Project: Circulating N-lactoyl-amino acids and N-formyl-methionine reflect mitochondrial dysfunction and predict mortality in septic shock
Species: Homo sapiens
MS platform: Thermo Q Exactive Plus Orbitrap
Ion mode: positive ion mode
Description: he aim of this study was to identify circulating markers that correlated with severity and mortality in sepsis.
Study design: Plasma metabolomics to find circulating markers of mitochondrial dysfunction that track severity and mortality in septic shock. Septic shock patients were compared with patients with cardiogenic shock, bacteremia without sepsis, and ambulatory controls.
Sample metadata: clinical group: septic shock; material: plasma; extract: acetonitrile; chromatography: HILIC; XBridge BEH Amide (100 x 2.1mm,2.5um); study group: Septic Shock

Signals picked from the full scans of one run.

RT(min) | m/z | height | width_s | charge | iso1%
4.85 | 502.167 | 3.5e5 | 5 | - | -
4.85 | 374.106 | 3.4e5 | 6 | - | -
4.85 | 394.107 | 2.7e5 | 6 | - | -
4.85 | 352.124 | 2.7e5 | 8 | - | -
4.85 | 449.176 | 2.3e5 | 5 | - | -
4.85 | 332.091 | 2.3e5 | 8 | - | -
4.85 | 277.176 | 2.0e5 | 5 | - | -
4.85 | 573.043 | 2.0e5 | 5 | - | -
4.85 | 449.122 | 1.9e5 | 5 | - | -
4.85 | 359.145 | 1.5e5 | 6 | - | -
4.85 | 334.113 | 1.4e5 | 5 | - | -
4.85 | 147.076 | 1.4e5 | 12 | - | -
4.85 | 203.980 | 1.2e5 | 7 | - | -
4.85 | 238.074 | 1.2e5 | 6 | - | -
4.85 | 109.052 | 1.2e5 | 6 | - | -
4.87 | 217.118 | 1.4e6 | 6 | 1 | 11
4.87 | 161.094 | 3.8e5 | 6 | - | -
4.87 | 74.024 | 2.4e5 | 7 | - | -
4.87 | 275.171 | 2.1e5 | 5 | - | -
4.87 | 159.113 | 1.5e5 | 8 | - | -
4.89 | 453.117 | 1.6e6 | 6 | 1 | 15
4.89 | 213.100 | 1.6e6 | 5 | - | -
4.89 | 234.085 | 1.1e6 | 6 | - | -
4.89 | 170.092 | 9.3e5 | 5 | - | -
4.89 | 195.032 | 6.3e5 | 7 | - | -
4.89 | 166.098 | 5.8e5 | 5 | - | -
4.89 | 194.092 | 5.3e5 | 5 | - | -
4.89 | 109.076 | 3.6e5 | 5 | - | -
4.89 | 244.061 | 3.4e5 | 6 | - | -
4.89 | 802.195 | 3.3e5 | 5 | - | -
4.89 | 307.165 | 2.4e5 | 5 | - | -
4.89 | 199.108 | 2.3e5 | 6 | - | -
4.89 | 202.094 | 2.0e5 | 6 | - | -
4.89 | 96.068 | 1.9e5 | 5 | - | -
4.89 | 219.145 | 1.7e5 | 5 | - | -
4.89 | 312.111 | 1.6e5 | 5 | - | -
4.89 | 475.099 | 1.4e5 | 5 | - | -
4.89 | 115.062 | 1.4e5 | 8 | - | -
4.89 | 194.048 | 1.4e5 | 5 | - | -
4.91 | 130.050 | 1.8e6 | 6 | 1 | 4
4.91 | 158.081 | 1.2e6 | 6 | - | -
4.91 | 696.365 | 9.2e5 | 5 | 1 | 24
4.91 | 497.081 | 5.5e5 | 6 | - | -
4.91 | 188.092 | 4.9e5 | 5 | - | -
4.91 | 85.028 | 4.4e5 | 5 | - | -
4.91 | 188.128 | 3.8e5 | 7 | - | -
4.91 | 232.093 | 2.9e5 | 6 | - | -
4.91 | 245.075 | 2.8e5 | 6 | - | -
4.91 | 228.098 | 2.7e5 | 5 | - | -
4.91 | 176.092 | 2.4e5 | 7 | - | -
4.91 | 104.082 | 2.3e5 | 5 | - | -
4.91 | 120.102 | 2.2e5 | 6 | - | -
4.91 | 98.035 | 1.8e5 | 6 | - | -
4.91 | 81.045 | 1.6e5 | 17 | - | -
4.91 | 239.100 | 1.6e5 | 7 | - | -
4.91 | 167.049 | 1.3e5 | 5 | - | -
4.91 | 186.076 | 1.1e5 | 12 | - | -
4.93 | 180.049 | 1.3e6 | 6 | - | -
4.93 | 172.080 | 1.1e6 | 6 | - | -
4.93 | 148.004 | 9.4e5 | 5 | - | -
4.93 | 145.049 | 5.2e5 | 5 | - | -
4.93 | 169.986 | 5.0e5 | 5 | - | -
4.93 | 317.098 | 4.3e5 | 5 | - | -
4.93 | 217.014 | 2.5e5 | 5 | - | -
4.93 | 74.096 | 2.2e5 | 36 | - | -
4.93 | 192.123 | 1.6e5 | 9 | - | -
4.93 | 294.154 | 1.4e5 | 5 | - | -
4.93 | 329.157 | 9.6e4 | 8 | - | -
4.95 | 203.035 | 1.8e6 | 6 | - | -
4.95 | 170.042 | 1.4e6 | 5 | - | -
4.95 | 114.055 | 8.6e5 | 7 | - | -
4.95 | 154.047 | 6.1e5 | 5 | - | -
4.95 | 657.293 | 4.5e5 | 5 | - | -
4.95 | 148.061 | 3.5e5 | 8 | - | -
4.95 | 259.079 | 2.7e5 | 5 | - | -
4.95 | 431.166 | 1.8e5 | 6 | - | -
4.95 | 95.024 | 1.4e5 | 5 | - | -
4.97 | 347.217 | 1.0e6 | 6 | - | -
4.97 | 167.031 | 8.5e5 | 5 | - | -
4.97 | 242.079 | 7.9e5 | 5 | - | -
4.97 | 102.091 | 7.4e5 | 7 | - | -
4.97 | 100.112 | 6.2e5 | 5 | - | -
4.97 | 552.175 | 2.9e5 | 5 | - | -
4.97 | 192.024 | 2.1e5 | 5 | - | -
4.99 | 372.249 | 5.4e5 | 5 | - | -
5.01 | 552.114 | 5.6e5 | 5 | - | -
5.01 | 205.722 | 3.1e5 | 7 | - | -
5.01 | 85.026 | 1.1e5 | 8 | - | -
5.02 | 457.181 | 8.6e5 | 5 | - | -
5.02 | 569.241 | 6.5e5 | 6 | - | -
5.02 | 106.065 | 4.2e5 | 6 | - | -
5.02 | 350.117 | 3.8e5 | 6 | - | -
5.02 | 202.543 | 2.9e5 | 8 | - | -
5.04 | 175.108 | 1.4e6 | 6 | - | -
5.04 | 386.156 | 1.4e6 | 6 | - | -
5.04 | 546.106 | 1.2e6 | 6 | - | -
5.04 | 162.113 | 9.4e5 | 6 | - | -
5.04 | 185.092 | 6.4e5 | 3 | - | -
5.04 | 319.150 | 5.2e5 | 5 | - | -
5.04 | 307.065 | 5.1e5 | 7 | - | -
